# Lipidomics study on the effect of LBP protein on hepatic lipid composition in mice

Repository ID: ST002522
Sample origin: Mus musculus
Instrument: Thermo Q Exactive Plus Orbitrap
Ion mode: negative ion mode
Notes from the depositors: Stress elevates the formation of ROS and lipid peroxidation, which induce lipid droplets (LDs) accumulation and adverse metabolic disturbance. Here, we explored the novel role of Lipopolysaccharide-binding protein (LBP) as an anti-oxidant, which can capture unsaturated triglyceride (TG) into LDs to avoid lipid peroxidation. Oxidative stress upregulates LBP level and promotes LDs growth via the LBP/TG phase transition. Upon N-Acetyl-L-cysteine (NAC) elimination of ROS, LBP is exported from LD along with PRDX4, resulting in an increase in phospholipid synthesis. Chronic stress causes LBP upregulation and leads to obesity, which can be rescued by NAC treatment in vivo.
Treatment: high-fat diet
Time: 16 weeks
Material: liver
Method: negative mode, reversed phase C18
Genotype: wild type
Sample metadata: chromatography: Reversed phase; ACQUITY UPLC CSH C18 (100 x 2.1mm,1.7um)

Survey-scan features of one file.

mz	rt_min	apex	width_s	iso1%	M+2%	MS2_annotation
219.8434	0.87	1.7e6	5	-	-
607.1222	0.87	1.4e6	8	-	-
221.8404	0.87	1.1e6	4	-	-
701.1872	0.89	5.5e6	7	31	37
881.2493	0.89	2.8e6	4	-	-
469.0176	0.89	2.3e6	6	-	-
1043.3020	0.89	2.2e6	4	-	-
597.0936	0.89	1.9e6	5	-	-
631.0706	0.89	6.5e5	6	-	-
539.1347	0.91	4.3e7	7	23	30
628.1726	0.91	3.9e7	7	21	6
711.2159	0.91	4.7e6	10	29	-
790.2246	0.91	4.2e6	5	-	-
467.1041	0.91	3.3e6	4	-	-
719.1971	0.91	3.3e6	5	29	43
228.0494	0.91	3.1e6	8	-	-
337.0753	0.91	2.1e6	7	-	-
686.1309	0.91	2.0e6	4	-	-
587.1558	0.91	2.0e6	5	-	-
775.1678	0.91	1.8e6	5	-	-
753.1855	0.91	1.3e6	4	-	-
300.0373	0.91	1.1e6	7	-	-
688.1279	0.91	6.7e5	4	-	-
245.0412	0.93	1.4e7	6	9	8	C6H14O8P-
341.8921	0.93	4.6e6	5	-	-
339.8951	0.93	4.3e6	5	-	-
665.2106	0.93	3.3e6	10	27	-
286.0581	0.93	1.9e6	8	-	-
702.1044	0.93	1.5e6	5	-	-
343.8893	0.93	1.4e6	4	-	-
791.1420	0.93	1.3e6	5	-	-
337.0419	0.93	1.2e6	4	-	-
408.0803	0.93	8.3e5	4	-	-
330.0440	0.93	8.1e5	7	-	-
465.0998	0.93	7.7e5	5	-	-
301.9233	0.93	7.7e5	3	-	-
704.1024	0.93	7.6e5	4	-	-
307.9125	0.93	6.8e5	5	-	-
265.1458	0.93	5.8e5	10	-	-
377.0829	0.94	2.1e8	6	14	29
466.1202	0.94	9.0e7	6	16	3
279.0369	0.94	7.3e7	5	10	33
549.1636	0.94	3.4e7	10	21	6
226.9944	0.94	1.4e7	4	-	-
256.0573	0.94	9.9e6	5	14	31
503.1584	0.94	7.6e6	10	26	-
303.9187	0.94	7.3e6	5	-	-
283.0663	0.94	5.4e6	6	-	-
303.0478	0.94	5.0e6	4	-	-
228.9915	0.94	4.8e6	4	-	-
305.9157	0.94	4.6e6	5	-	-
275.0519	0.94	1.8e6	6	-	-
305.0448	0.94	1.6e6	5	-	-
267.9423	0.94	1.3e6	5	-	-
254.9797	0.94	1.2e6	5	-	-
540.0524	0.94	1.1e6	5	-	-
499.2894	0.94	1.1e6	11	-	-
231.9297	0.94	9.7e5	7	-	-
249.0200	0.94	9.5e5	5	-	-
451.0153	0.94	9.4e5	3	-	-
389.1166	0.94	9.2e5	11	-	-
247.0570	0.94	8.7e5	4	-	-
425.1272	0.94	8.2e5	11	-	-
629.0915	0.94	7.3e5	8	-	-
845.2730	0.94	6.1e5	5	-	-
301.5389	0.94	6.0e5	4	-	-
524.0788	0.94	6.0e5	7	-	-
615.0647	0.94	5.6e5	5	-	-
683.2213	0.94	5.6e5	6	-	-
489.1428	0.94	4.2e5	13	-	-
215.0308	0.96	1.0e8	6	6	35
267.0715	0.96	6.4e7	6	9	-
243.0603	0.96	2.5e7	8	9	-
514.2808	0.96	1.7e7	8	33	6
271.0020	0.96	3.8e6	8	-	-
404.1016	0.96	2.0e6	5	-	-
392.0852	0.96	2.0e6	5	-	-
383.1168	0.96	1.5e6	10	-	-
269.0414	0.96	1.4e6	5	-	-
429.1229	0.96	1.4e6	10	-	-
217.0464	0.96	1.2e6	6	-	-
263.0754	0.96	1.0e6	9	-	-
609.1863	0.96	9.9e5	9	-	-
461.0437	0.96	9.3e5	9	-	-
623.0966	0.96	7.9e5	8	-	-
277.0487	0.96	6.6e5	5	-	-
443.1375	0.96	6.2e5	10	-	-
268.0682	0.96	5.2e5	8	-	-
207.0491	0.96	4.6e5	8	-	-
414.0672	0.96	4.1e5	6	-	-
368.0742	0.98	2.0e7	6	11	-
455.0986	0.98	3.3e6	9	-	-
286.9759	0.98	3.3e6	7	-	-
345.0948	0.98	2.2e6	5	-	-
218.1014	0.98	2.1e6	7	-	-
293.0468	0.98	1.9e6	6	-	-
617.1513	0.98	1.9e6	9	-	-
208.9839	0.98	1.7e6	6	-	-
302.0988	0.98	1.5e6	13	-	-
470.1483	0.98	1.4e6	4	-	-
242.0779	0.98	1.4e6	11	-	-
301.5442	0.98	1.1e6	9	-	-
493.1390	0.98	1.1e6	7	-	-
357.0522	0.98	9.4e5	4	-	-
282.0822	0.98	6.7e5	8	-	-
713.2213	0.98	5.2e5	9	-	-
387.1117	1.00	2.2e7	10	15	-
367.1024	1.00	2.0e7	5	13	-
341.1064	1.00	1.4e7	10	14	-
304.0685	1.00	6.1e6	5	-	-
366.1061	1.00	5.0e6	5	-	-
221.0647	1.00	4.8e6	10	13	-
471.0725	1.00	4.8e6	10	-	-
298.1121	1.00	4.5e6	5	-	-
498.2862	1.00	4.5e6	10	-	-
289.0657	1.00	2.9e6	8	23	-
633.1249	1.00	2.8e6	10	24	-
308.0964	1.00	2.0e6	6	-	-
487.1751	1.00	1.6e6	5	-	-
344.1326	1.00	1.4e6	5	-	-
225.0596	1.00	1.4e6	11	-	-
214.0466	1.00	1.4e6	8	-	-
215.0905	1.00	1.4e6	5	-	-
550.0812	1.00	1.3e6	6	-	-
281.0857	1.00	1.3e6	10	-	-
450.1256	1.00	1.3e6	3	-	-
288.0738	1.00	1.2e6	5	-	-
335.0588	1.00	1.0e6	7	-	-
351.0323	1.00	9.8e5	10	-	-
284.0966	1.00	9.7e5	6	-	-
281.0493	1.00	9.1e5	5	-	-
712.1341	1.00	7.9e5	5	-	-
207.9668	1.00	7.7e5	8	-	-
227.1380	1.00	6.4e5	3	-	-
327.0908	1.00	6.2e5	10	-	-
446.1483	1.00	5.6e5	5	-	-
202.1065	1.00	5.2e5	6	-	-
496.2706	1.00	5.0e5	5	-	-
431.1376	1.02	1.8e7	7	18	-
333.0916	1.02	7.1e6	6	15	-
310.1122	1.02	4.1e6	7	-	-
277.0715	1.02	3.0e6	7	-	-
263.0389	1.02	1.7e6	7	-	-
328.1046	1.02	1.6e6	5	-	-
211.0804	1.02	1.5e6	10	-	-
299.0962	1.02	1.4e6	7	-	-
325.1226	1.02	8.8e5	6	-	-
593.1900	1.02	8.4e5	9	-	-
209.0648	1.02	5.9e5	8	-	-
266.0863	1.02	5.8e5	6	-	-
289.0520	1.02	4.1e5	8	-	-
269.0859	1.04	7.8e7	9	10	2
236.0191	1.04	2.1e6	7	-	-
251.9930	1.04	1.1e6	9	-	-
307.0821	1.04	1.0e6	5	-	-
283.1013	1.04	1.0e6	6	-	-
323.0960	1.04	8.6e5	7	-	-
230.0627	1.04	7.1e5	12	-	-
425.0676	1.04	5.6e5	9	-	-
371.1170	1.04	4.8e5	5	-	-
499.1249	1.04	4.4e5	6	-	-
555.0338	1.06	3.8e5	8	-	-
201.0362	1.08	5.1e6	13	9	2
242.1742	1.08	9.1e5	9	-	-
515.0983	1.08	5.9e5	13	22	-
217.0100	1.13	2.0e6	17	8	9
420.2477	1.15	3.9e5	11	-	-
464.2735	1.17	6.8e5	10	32	-
408.8933	1.19	3.9e5	20	-	-
280.9063	1.19	3.8e5	21	-	-
293.1739	1.26	1.2e6	9	18	-	C17H25O4-
265.1462	1.26	7.1e5	12	17	7
619.2856	1.40	5.2e6	12	32	-
386.1280	1.40	5.9e5	5	-	-	C13H24NO12-
544.2648	1.46	1.8e6	16	28	-	C26H44NO9P [M-H]-
218.9804	1.51	6.0e5	48	-	-
562.3118	1.53	4.8e5	12	33	-	LPC 18:3, C26H48NO7P [M+HCOO]-
612.3271	1.55	1.2e7	11	33	7	LPC 22:6, C30H50NO7P [M+HCOO]-
507.2695	1.55	7.2e5	12	23	-
621.2970	1.55	4.1e5	21	34	-
696.2881	1.55	4.1e5	11	37	-
680.3137	1.57	6.0e5	9	38	-	C32H52NNaO11P-
512.2956	1.57	3.9e5	8	21	-	LPC 14:0, C22H46NO7P [M+HCOO]-
672.2882	1.62	5.2e5	12	37	-
528.3057	1.62	4.3e5	12	29	-	C27H47NO7P-
632.3527	1.62	3.9e5	11	45	-
588.3272	1.64	2.0e7	13	33	8	LPC 20:4, C28H50NO7P [M+HCOO]-
524.2746	1.64	1.3e7	13	29	6
656.3145	1.64	1.1e6	12	37	-	C30H52NNaO11P-
592.2625	1.64	7.6e5	11	32	-
538.3114	1.66	2.3e6	13	27	5
504.3062	1.66	4.9e5	13	30	-	C25H47NO7P-
500.2749	1.71	2.4e7	11	28	5
564.3271	1.71	2.3e7	13	31	6	LPC 18:2, C26H50NO7P [M+HCOO]-
571.2855	1.71	1.3e6	11	35	6	LPI 16:0, C25H49O12P [M-H]-
632.3148	1.71	1.2e6	15	32	7	C28H52NNaO11P-
450.2596	1.71	9.5e5	11	30	-	LPE 16:1, C21H42NO7P [M-H]-
648.2885	1.71	5.1e5	13	44	-
362.2346	1.71	4.7e5	11	-	-
584.2366	1.71	4.1e5	12	40	-
